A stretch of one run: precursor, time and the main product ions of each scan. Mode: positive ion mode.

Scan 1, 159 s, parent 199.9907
+++, above 25% of base peak: 174.9751, 176.9780, 140.9572, 122.9476, 138.9640, 156.9626, 158.9698, 139.9535, 150.9537
++, 5-25%: 150.9786, 195.0031, 178.9811, 109.9671, 118.9268

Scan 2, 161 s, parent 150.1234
+++, above 25% of base peak: 134.0965, 135.1037
++, 5-25%: 120.0817, 136.1085, 119.0721, 106.0661, 148.1066, 133.0824, 91.0567, 134.9446, 116.9339, 124.0129, 117.9973, 121.0850

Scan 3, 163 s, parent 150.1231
+++, above 25% of base peak: 135.1041, 134.0954
++, 5-25%: 120.0788, 136.1056, 93.0773, 91.0586, 121.0841, 135.0387, 106.0633, 105.0580, 107.0718, 109.0838, 118.9613, 117.0674

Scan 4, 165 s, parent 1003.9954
+++, above 25% of base peak: 943.9974
++, 5-25%: 944.9949, 944.9782, 463.5280, 903.6208, 804.6394, 944.0837, 922.0104, 949.3713, 952.3046, 701.0323, 890.6380, 772.8161, 945.1021

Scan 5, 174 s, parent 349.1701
+++, above 25% of base peak: 249.9063, 254.8796, 273.8615, 212.9189, 297.9778, 288.8961, 299.8910, 179.9158, 131.0516, 252.8661, 276.9628, 291.8907, 224.9529, 131.0903

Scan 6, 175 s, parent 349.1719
+++, above 25% of base peak: 131.0903, 186.8852, 209.9412, 114.9732, 236.8642, 310.8665, 264.8762, 318.8828, 259.9149, 244.0546, 305.1559, 133.0274, 240.9091, 294.9077

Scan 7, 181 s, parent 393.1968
+++, above 25% of base peak: 183.1173, 278.9970, 191.9386, 302.9039, 246.9203, 258.9181, 328.8911, 199.0030, 348.9990, 317.1403, 300.3462, 329.9063, 344.9397, 275.0981

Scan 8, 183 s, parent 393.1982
+++, above 25% of base peak: 312.3384, 271.9415, 220.9946, 238.8931, 296.3619, 149.0219, 212.9102, 371.8584, 261.9079, 320.9330, 267.0995, 205.9664, 253.0750, 376.8023

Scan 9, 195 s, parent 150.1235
+++, above 25% of base peak: 135.1046, 134.0964
++, 5-25%: 120.0797, 136.1084, 134.9486, 106.0640, 93.0741
+, below 5%: 106.9657, 118.0657, 122.0931, 107.0769, 116.0511, 121.0837, 116.9307

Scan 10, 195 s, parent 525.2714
+++, above 25% of base peak: 360.9065, 403.0059, 297.1228, 366.9506, 384.8413, 160.0612, 484.7919, 352.7600, 358.9130, 375.8678, 476.8322, 196.0714, 267.9685, 338.9555

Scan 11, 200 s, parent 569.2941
+++, above 25% of base peak: 152.9560, 432.8815, 102.0869, 201.0042, 244.0983, 392.9501, 347.1241, 425.8012, 504.7833, 385.8341, 456.1588, 283.1242, 297.0443, 334.9849

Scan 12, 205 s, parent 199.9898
+++, above 25% of base peak: 176.9776, 140.9590, 122.9484, 138.9515
++, 5-25%: 174.9719, 158.9698, 152.9485, 120.9493, 108.1071, 120.9909, 122.9676, 97.9924, 101.9481, 157.9607

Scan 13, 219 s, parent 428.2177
+++, above 25% of base peak: 359.8714, 298.0258, 311.8707, 347.9028, 323.3727, 194.0591, 369.1155, 276.0725, 312.8380, 313.0985, 425.2301, 249.0387, 223.0890, 249.1109

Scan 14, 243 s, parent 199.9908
+++, above 25% of base peak: 158.9704, 122.9481, 176.9871, 138.9593, 156.9609, 140.9589
++, 5-25%: 120.9535, 176.8985, 141.9511, 177.9828, 150.9570, 174.9714, 108.9965, 129.0723

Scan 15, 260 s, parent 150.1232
+++, above 25% of base peak: 135.1039, 134.0963, 120.0804
++, 5-25%: 121.0830, 136.1084, 106.0723
+, below 5%: 95.0653, 136.1303, 108.0885, 136.9745, 119.0852, 110.0965, 96.9961, 90.9733

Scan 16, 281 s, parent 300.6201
+++, above 25% of base peak: 253.1355, 244.1325, 235.1233, 105.0676, 145.0970, 190.0901, 262.1379, 188.1115, 198.0887, 201.0746, 226.1198
++, 5-25%: 197.1068, 234.1096, 234.2617

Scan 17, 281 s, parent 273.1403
+++, above 25% of base peak: 244.1326, 107.0858, 109.1008, 222.1385, 105.0686, 231.1425, 188.1033, 204.1279, 253.1363, 226.1222, 119.0875, 161.1356
++, 5-25%: 239.1826, 203.0038

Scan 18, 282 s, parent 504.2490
+++, above 25% of base peak: 424.2417, 123.0773, 339.0436, 433.1254, 127.0791, 255.1561, 384.0883, 447.2127, 215.1930, 489.3015, 390.7357, 325.1395, 456.2433, 492.2744

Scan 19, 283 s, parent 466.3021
+++, above 25% of base peak: 337.2534, 412.2839, 319.2427, 227.1438, 199.1488, 211.1472, 209.1325, 213.1653, 237.1608
++, 5-25%: 119.0854, 413.2833, 227.1772, 161.1317, 201.1607

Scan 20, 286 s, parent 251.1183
+++, above 25% of base peak: 121.0278, 149.0585, 150.0653
++, 5-25%: 167.0992, 205.1308, 193.1042, 122.0332, 164.9298, 187.9099, 201.9451, 163.9371, 192.9466, 123.0334, 176.9334

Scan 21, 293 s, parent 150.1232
+++, above 25% of base peak: 135.1041, 134.0962
++, 5-25%: 120.0810, 136.1092
+, below 5%: 121.0865, 107.0722

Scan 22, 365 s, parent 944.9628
+++, above 25% of base peak: 691.1317, 441.2154, 883.0664, 821.1479, 733.7561, 752.8931, 467.2818, 742.0491, 853.3193, 937.9540, 158.9606, 741.7238, 407.1646, 503.8720

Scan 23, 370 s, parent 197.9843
+++, above 25% of base peak: 138.9498, 158.9685, 156.9610, 176.9798, 174.9743, 152.9535, 138.9656
++, 5-25%: 140.9586, 194.9891, 105.0051, 136.9746, 120.9538, 154.0706, 134.9376

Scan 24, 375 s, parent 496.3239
+++, above 25% of base peak: 184.0729, 104.1109
++, 5-25%: 355.8660, 333.3695, 288.9031, 194.9419, 392.2166, 258.1161, 357.2188, 158.9627, 493.2998, 177.1239, 374.8466, 179.0653

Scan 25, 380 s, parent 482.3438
+++, above 25% of base peak: 104.1086, 184.0736
++, 5-25%: 181.0817, 125.0001, 105.1092, 167.1942, 390.3625, 375.1564, 295.0002, 352.8764, 125.0214, 218.1549, 347.8735, 480.3421

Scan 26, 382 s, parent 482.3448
+++, above 25% of base peak: 104.1062, 184.0742
++, 5-25%: 465.3519, 412.8624, 447.2764, 291.1910, 293.1709, 311.8325, 424.2627, 342.8879, 405.1629, 125.0000, 293.0210, 186.0782

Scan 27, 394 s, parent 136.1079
+++, above 25% of base peak: 121.0900, 120.0816, 116.9320, 122.0901, 107.0668
++, 5-25%: 136.1107, 109.0778, 118.9333, 92.0509, 134.0993, 127.8724, 94.0610

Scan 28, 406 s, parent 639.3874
+++, above 25% of base peak: 329.1447, 373.0530, 492.8223, 149.0188, 226.9574, 263.2011, 301.1400, 409.1985, 197.0761, 354.0848, 287.1467, 445.3042, 141.0882, 556.2826

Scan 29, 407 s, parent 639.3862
+++, above 25% of base peak: 107.9665, 303.1256, 502.1261, 458.8445, 316.2690, 365.1652, 226.9574, 521.3626, 545.2322, 361.2850, 637.2263, 362.2427, 637.3542, 578.4525

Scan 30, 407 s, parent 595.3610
+++, above 25% of base peak: 298.1394, 277.2047, 461.0042, 162.0490, 303.9681, 317.2005, 524.2841, 173.0605, 212.0980, 315.1587, 317.0694, 254.8956, 326.9040, 253.1036

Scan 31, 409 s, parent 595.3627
+++, above 25% of base peak: 238.1618, 180.0734, 268.9667, 354.8793, 301.1435, 443.7561, 177.1318, 436.7908, 446.8092, 235.1248, 237.1401, 473.3193, 140.1419, 434.8464

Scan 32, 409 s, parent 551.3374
+++, above 25% of base peak: 209.0024, 548.2945, 375.2551, 477.3241, 306.1651, 271.1186, 270.3229, 285.0261, 426.8449, 367.3210, 123.0421, 282.9870, 264.1707, 181.0843

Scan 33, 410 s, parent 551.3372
+++, above 25% of base peak: 271.1088, 549.4136, 115.0761, 399.8365, 115.9570, 316.9916, 194.9336, 262.9398, 425.2101, 156.0780, 265.1103, 271.1809, 290.9160, 369.1465

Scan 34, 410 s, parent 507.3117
+++, above 25% of base peak: 335.2231, 421.2509, 144.0658, 126.0560, 420.1773, 405.2854, 226.9605, 403.3262, 505.2882, 155.0653, 263.0980, 335.2608, 280.8851, 291.2318

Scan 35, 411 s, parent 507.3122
+++, above 25% of base peak: 505.3025, 505.3875, 133.0690, 220.9299, 327.2535, 126.0606, 390.2920, 388.9132, 392.8478, 336.8016, 139.0721, 293.1302, 359.8004, 346.8648

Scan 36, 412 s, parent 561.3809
+++, above 25% of base peak: 336.1627, 183.8535, 544.5732, 193.0848, 377.2744, 209.0745, 348.8618, 525.1235, 344.9290, 468.8318, 375.2554, 474.3161, 295.1440, 347.2653

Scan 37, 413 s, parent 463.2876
+++, above 25% of base peak: 461.3301, 403.3227, 97.0747, 405.3275, 363.2247, 380.1211, 402.1285, 361.8684, 364.8540, 293.2121, 407.2008, 416.8271, 323.2310, 345.2471

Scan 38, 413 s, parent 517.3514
+++, above 25% of base peak: 515.4276, 261.2293, 135.0021, 474.2773, 318.9474, 394.8386, 149.1333, 158.9645, 515.3011, 376.8417, 309.1711, 349.1817, 463.3067, 375.2556

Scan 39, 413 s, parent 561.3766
+++, above 25% of base peak: 220.9378, 258.9601, 319.2282, 285.0298, 559.2822, 159.1163, 486.8329, 265.1488, 466.8905, 349.2375, 165.0474, 242.9154, 386.8477, 387.2119

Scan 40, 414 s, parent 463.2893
+++, above 25% of base peak: 294.3254, 405.3055, 393.2617, 165.0497, 200.1079, 123.0398, 381.1884, 211.1137, 392.2875, 223.0260, 344.9989, 403.2848, 249.1174, 437.1942

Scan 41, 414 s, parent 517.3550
+++, above 25% of base peak: 244.0836, 237.1002, 305.0830, 515.3365, 197.0901, 456.9921, 473.3105, 500.3173, 386.8824, 503.3489, 220.9355, 293.1844, 158.9654, 296.8694

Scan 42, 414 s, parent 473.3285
+++, above 25% of base peak: 304.2144, 171.0296, 149.1015, 148.1213, 432.8607, 124.9212, 139.0696, 387.3210, 349.2072, 239.0994, 313.1516, 457.2985, 300.9052, 390.8422

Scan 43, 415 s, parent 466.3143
+++, above 25% of base peak: 294.3173, 312.3260, 295.3173
++, 5-25%: 464.2959, 349.1961, 189.0928, 353.2690, 379.2015, 289.1839, 353.8752, 137.0655, 354.8755, 405.1947, 155.0132

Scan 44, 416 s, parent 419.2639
+++, above 25% of base peak: 309.8849, 321.1329, 307.1862, 296.8604, 134.9996, 301.1746, 311.1685, 363.2890, 206.1065, 294.1461, 359.2490, 397.1707, 293.1299, 220.9326

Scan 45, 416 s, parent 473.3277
+++, above 25% of base peak: 270.9711, 177.0497, 450.8060, 330.9538, 387.3170, 369.1541, 218.2048, 258.0989, 263.1269, 456.2862, 239.0932, 459.2796, 274.8869, 372.1580

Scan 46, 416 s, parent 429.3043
+++, above 25% of base peak: 311.2966, 331.2182, 158.9638, 281.1219, 324.3256, 333.1624, 308.6914, 239.1271, 111.0466, 183.0688, 123.0398, 207.1335, 323.1618, 259.0462

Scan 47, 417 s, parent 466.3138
+++, above 25% of base peak: 294.3126, 295.3190, 365.1425
++, 5-25%: 463.3183, 136.0190, 124.9991, 155.0058, 337.9016, 405.2469, 451.3176, 352.8727, 308.8629, 318.8866, 363.1260

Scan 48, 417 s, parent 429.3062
+++, above 25% of base peak: 311.2957, 359.1851, 334.8611, 312.2978, 251.0877, 123.1216, 283.0509, 309.2757, 342.8326, 113.0628, 352.8652
++, 5-25%: 315.1765, 316.8534, 275.1279

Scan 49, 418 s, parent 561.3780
+++, above 25% of base peak: 379.8376, 395.4712, 396.1720, 291.2250, 255.0801, 454.9568, 378.2877, 150.9664, 424.4759, 358.1826, 507.8510, 559.3712, 349.2409, 330.8780

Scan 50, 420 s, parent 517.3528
+++, above 25% of base peak: 234.1342, 226.9546, 355.1458, 455.3942, 387.8385, 197.0763, 158.9565, 307.9823, 352.1928, 294.8978, 430.8511, 242.9183, 515.3550, 419.3336

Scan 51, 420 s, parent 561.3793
+++, above 25% of base peak: 498.4987, 301.1334, 376.2429, 456.8436, 158.9656, 433.2752, 449.0461, 249.7336, 308.9050, 195.0977, 546.3766, 389.2154, 526.7711, 188.9233

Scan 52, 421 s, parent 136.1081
+++, above 25% of base peak: 121.0883, 120.0801, 122.0902, 134.0999
++, 5-25%: 106.0601, 124.9746, 111.9587, 93.0580, 119.0613

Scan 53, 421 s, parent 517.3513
+++, above 25% of base peak: 305.1699, 484.2097, 338.8605, 458.3416, 497.3302, 345.1689, 415.2757, 158.9629, 221.1485, 335.8886, 404.8422, 227.0953, 515.3415, 402.8585

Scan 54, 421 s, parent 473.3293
+++, above 25% of base peak: 369.8809, 394.8458, 200.0656, 122.9493, 165.0523, 280.1183, 315.2399, 357.1548, 226.0259, 387.3209, 149.0504, 206.9502, 400.2543, 315.1127

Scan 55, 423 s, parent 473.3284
+++, above 25% of base peak: 207.0790, 199.1125, 286.0954, 219.0963, 329.1314, 370.8000, 268.9241, 202.9330, 194.9395, 365.2260, 407.2603, 170.0990, 200.0600, 417.2612

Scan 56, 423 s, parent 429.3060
+++, above 25% of base peak: 311.2938, 427.2600, 315.1551, 197.1571, 385.2555, 310.8946, 199.0675, 331.8993, 226.9543, 183.0607, 375.2356, 155.0602, 292.9015, 343.2083

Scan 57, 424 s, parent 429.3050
+++, above 25% of base peak: 330.9041, 311.1616, 281.0853, 197.0204, 141.1308, 322.2003, 265.1356, 331.8706, 327.2462, 240.1408, 337.3604, 199.1688, 233.0877, 311.2908

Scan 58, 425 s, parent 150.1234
+++, above 25% of base peak: 135.1045, 134.0971
++, 5-25%: 120.0809, 136.1081

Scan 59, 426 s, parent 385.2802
+++, above 25% of base peak: 123.1172, 171.0038, 233.2276, 242.9307, 324.3251, 285.9578, 288.0279, 296.3247, 223.9127, 123.0422, 165.1599, 178.8924, 231.8892, 141.1593

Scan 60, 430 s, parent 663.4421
+++, above 25% of base peak: 437.8482, 392.8818, 277.2216, 598.7313, 402.1283, 483.7725, 433.8761, 411.8886, 611.8630, 303.1536, 435.2660, 304.8887, 582.7835, 398.8664

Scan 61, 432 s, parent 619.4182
+++, above 25% of base peak: 617.3688, 562.3875, 540.0263, 405.1748, 327.0985, 433.3412, 276.1555, 354.8081, 350.9649, 525.8302, 326.3071, 295.1779, 502.8312, 548.4529

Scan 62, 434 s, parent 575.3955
+++, above 25% of base peak: 466.8775, 517.3902, 385.1897, 256.9016, 373.8958, 220.9506, 262.9239, 264.2033, 306.8623, 371.1915, 396.8896, 279.1270, 557.3917, 177.0684

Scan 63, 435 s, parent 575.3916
+++, above 25% of base peak: 459.3480, 123.1260, 151.0740, 227.1284, 515.3231, 361.8831, 289.2212, 532.3857, 557.3301, 390.9171, 573.3781, 286.3313, 513.3237, 473.3237

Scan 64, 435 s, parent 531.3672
+++, above 25% of base peak: 417.3550, 236.9594, 303.1847, 226.9545, 325.9729, 473.2717, 469.7584, 475.3045, 352.8054, 336.2245, 347.1056, 529.3455, 228.1343, 280.9151

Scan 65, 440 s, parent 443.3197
+++, above 25% of base peak: 441.3028, 111.0802, 282.0704, 247.1675, 171.0088, 359.1963, 109.1006, 158.9680, 269.1299, 193.1870, 315.1305, 333.1225, 344.8548, 369.9576

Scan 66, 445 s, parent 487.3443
+++, above 25% of base peak: 359.1399, 469.2022, 209.0399, 227.9631, 165.0882, 220.9327, 384.9044, 362.1408, 355.2545, 444.2595, 194.9420, 244.1668, 359.7965, 224.1510

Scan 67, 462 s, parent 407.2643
+++, above 25% of base peak: 295.1530, 281.1786, 296.1563, 113.0628, 343.3559, 123.1171, 163.1174, 135.0782, 137.0631, 157.0018, 258.0286, 167.1041, 347.2166, 295.1949

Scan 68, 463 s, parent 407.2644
+++, above 25% of base peak: 295.1538, 281.1713, 296.1595
++, 5-25%: 150.1287, 337.2066, 347.1832, 96.0868, 149.0310, 156.9943, 345.2428, 344.2599, 307.2210, 389.1992, 237.0726

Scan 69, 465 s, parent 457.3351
+++, above 25% of base peak: 187.0784, 331.2008, 200.9495, 295.1925, 296.1974, 108.9613, 455.3298, 313.2089, 329.1639, 158.9603, 401.2302, 383.2658, 398.2420, 258.8795

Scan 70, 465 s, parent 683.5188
+++, above 25% of base peak: 353.2654
++, 5-25%: 354.2700, 294.9520, 581.7645, 349.2405, 288.9184, 181.1190, 418.7788, 242.9148, 128.9526, 566.0648, 177.1131, 337.2686, 260.0335

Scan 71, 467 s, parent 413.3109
+++, above 25% of base peak: 153.0543, 295.1926, 231.9009, 371.1793, 140.9582, 314.9465, 151.0078, 357.6926, 139.0037, 353.1191, 411.2621, 259.0620, 331.2159, 194.9362

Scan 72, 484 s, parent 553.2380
+++, above 25% of base peak: 551.4211, 361.2170, 194.9363, 300.8983, 179.0733, 453.2093, 231.1017, 469.2149, 251.1444, 451.4823, 312.9544, 423.2669, 151.0177, 302.8451

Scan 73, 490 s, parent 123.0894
+++, above 25% of base peak: 107.0718, 100.9538, 106.0681, 121.0872, 104.0588, 123.0932, 105.0580

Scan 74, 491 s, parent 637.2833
+++, above 25% of base peak: 581.2397, 582.2474, 525.1672, 393.0892, 526.1847
++, 5-25%: 226.9538, 159.9757, 583.2507, 434.8711, 335.0102, 385.8613, 320.2490, 606.8759, 235.1338

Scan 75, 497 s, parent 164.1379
+++, above 25% of base peak: 135.1042, 134.0987, 120.0796
++, 5-25%: 92.0510, 94.0649, 108.0824, 134.0787, 147.1035, 148.1142, 149.1189, 150.1265, 121.0896, 124.0731, 118.0668

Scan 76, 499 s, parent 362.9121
+++, above 25% of base peak: 158.9669, 361.2483, 147.0745, 98.1068, 338.9120, 360.2697, 137.1331, 297.2433, 300.8812, 257.2461, 193.0902, 237.1034, 334.2532, 361.2020

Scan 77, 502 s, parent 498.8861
+++, above 25% of base peak: 226.9483
++, 5-25%: 150.9763, 158.9664, 406.1809, 283.1108, 228.9586, 409.2068, 440.3668, 465.8284, 197.0818, 497.2061, 173.1024, 226.9767, 433.1590

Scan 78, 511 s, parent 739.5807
+++, above 25% of base peak: 381.2975, 382.3024
++, 5-25%: 383.3040, 226.9533
+, below 5%: 243.9369, 325.1653, 301.2302, 423.1897

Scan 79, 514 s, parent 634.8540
+++, above 25% of base peak: 226.9543, 158.9673
++, 5-25%: 218.1552, 504.4219, 294.9331, 216.9135, 353.2584, 363.9272, 227.9543, 140.1421, 563.3326, 571.5102, 369.2044, 279.1138

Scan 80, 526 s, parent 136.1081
+++, above 25% of base peak: 121.0882, 136.1119, 120.0810
++, 5-25%: 106.0652, 134.0959, 122.0942, 134.1153, 110.1048, 123.0662, 119.0721, 103.0563, 107.0893, 118.0579

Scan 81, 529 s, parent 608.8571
+++, above 25% of base peak: 200.9507
++, 5-25%: 336.9227, 576.8743, 226.9904, 310.2004, 605.4552, 323.1583, 325.2869, 576.3985, 365.1539, 407.2606, 226.9493, 607.2831, 134.9996

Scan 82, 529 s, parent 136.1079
+++, above 25% of base peak: 121.0887, 120.0820
++, 5-25%: 106.0647, 134.0987, 93.0871, 103.0526, 93.0698, 107.0856, 122.0916, 123.0998, 118.0641, 124.0799, 134.1181, 60.0746

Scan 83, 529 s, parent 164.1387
+++, above 25% of base peak: 135.1032, 134.0968, 149.1151
++, 5-25%: 148.1158, 107.0699, 150.1223, 134.1504, 108.0785, 133.0730, 120.0848, 118.0648, 147.0869, 121.0657, 132.0792

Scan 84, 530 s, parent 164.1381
+++, above 25% of base peak: 135.1050, 134.0968, 149.1171, 120.0790, 148.1113
++, 5-25%: 121.0930, 107.0731, 136.1063, 132.0814, 162.1355, 106.0746, 137.0206, 147.0892, 137.1473

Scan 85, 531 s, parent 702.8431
+++, above 25% of base peak: 226.9508
++, 5-25%: 362.9294, 498.9925, 294.9459, 417.9128, 488.8815, 365.8165, 563.3091, 462.8743, 184.0751, 344.8738, 472.8439, 325.2767, 517.3906

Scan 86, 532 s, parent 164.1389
+++, above 25% of base peak: 135.1042, 134.0969, 120.0818, 148.1145, 149.1210
++, 5-25%: 106.0621, 150.1251, 119.0657, 147.0889, 148.9873, 146.0985, 118.0775, 107.0709, 136.1065

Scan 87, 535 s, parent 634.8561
+++, above 25% of base peak: 226.9518, 158.9655
++, 5-25%: 235.1403, 336.9268, 366.8905, 243.9306, 599.3988, 294.9373, 228.9589, 322.2041, 362.9176, 304.2601, 123.0444, 435.2536

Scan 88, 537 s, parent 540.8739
+++, above 25% of base peak: 200.9499
++, 5-25%: 339.1280, 268.0698, 309.1567, 539.3334, 280.0851, 307.1444, 132.9862, 521.3264, 181.0843, 335.1087, 367.2218, 385.2362, 147.1154

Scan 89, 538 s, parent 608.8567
+++, above 25% of base peak: 200.9516
++, 5-25%: 226.9533, 336.9341, 606.3925, 520.3632, 446.8678, 409.8267, 447.9117, 479.8621, 278.1863, 349.2628, 295.0991, 306.2137, 606.8905

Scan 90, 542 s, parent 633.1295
+++, above 25% of base peak: 226.9500, 158.9666
++, 5-25%: 294.9555, 531.4810, 265.9623, 618.1499, 476.8760, 598.5600, 474.3153, 631.4218, 200.9533, 290.9191, 294.8700, 326.8931

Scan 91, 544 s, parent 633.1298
+++, above 25% of base peak: 226.9517, 158.9668
++, 5-25%: 226.9805, 329.2544, 194.0898, 292.8846, 108.9489, 174.9349, 333.1769, 420.8996, 294.9454, 423.2997, 262.1884, 473.9170

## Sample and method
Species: Acropora yongei
Mass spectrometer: maXis
Study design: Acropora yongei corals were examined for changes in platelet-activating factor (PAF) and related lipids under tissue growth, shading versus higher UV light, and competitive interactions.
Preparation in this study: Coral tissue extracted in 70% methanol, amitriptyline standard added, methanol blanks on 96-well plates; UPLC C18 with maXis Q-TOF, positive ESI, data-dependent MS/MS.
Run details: extract: 70% methanol; material: coral tissue extract; method: C18 UPLC, positive ESI, maXis Q-TOF
Dataset: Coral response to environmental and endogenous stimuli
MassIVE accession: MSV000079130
